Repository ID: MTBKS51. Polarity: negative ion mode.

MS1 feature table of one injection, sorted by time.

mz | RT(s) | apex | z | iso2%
1136.028 | 102 | 5.0e1 | - | -
227.023 | 102 | 4.6e1 | - | -
692.003 | 102 | 4.5e1 | - | -
179.998 | 102 | 4.4e1 | - | -
849.923 | 102 | 3.8e1 | - | -
278.070 | 102 | 3.8e1 | - | -
266.894 | 102 | 3.6e1 | - | -
475.941 | 102 | 2.2e1 | - | -
1076.082 | 102 | 1.8e1 | - | -
836.975 | 102 | 1.6e1 | - | -
163.062 | 102 | 1.4e1 | - | -
1533.020 | 102 | 1.2e1 | - | -
320.964 | 102 | 1.0e1 | - | -
179.886 | 102 | 1.0e1 | - | -
1279.902 | 102 | 9.9e0 | - | -
511.902 | 102 | 8.3e0 | - | -
440.988 | 102 | 8.2e0 | - | -
115.002 | 102 | 8.1e0 | - | -
767.970 | 103 | 5.9e1 | - | -
1100.051 | 103 | 5.7e1 | - | -
241.005 | 103 | 4.4e1 | - | -
360.710 | 103 | 4.3e1 | - | -
1128.019 | 103 | 3.9e1 | - | -
565.045 | 103 | 3.7e1 | - | -
1166.956 | 103 | 1.9e1 | - | -
1228.001 | 103 | 1.7e1 | - | -
871.952 | 103 | 1.6e1 | - | -
523.023 | 103 | 1.5e1 | - | -
609.933 | 103 | 1.5e1 | - | -
776.976 | 103 | 1.4e1 | - | -
504.921 | 103 | 1.1e1 | - | -
119.038 | 103 | 5.7e0 | - | -
290.986 | 103 | 5.6e1 | - | -
227.028 | 103 | 4.2e1 | - | -
410.943 | 103 | 4.2e1 | - | -
195.973 | 103 | 3.1e1 | - | -
247.843 | 103 | 2.7e1 | - | -
520.077 | 103 | 2.5e1 | - | -
638.106 | 103 | 2.5e1 | - | -
1250.212 | 103 | 2.3e1 | - | -
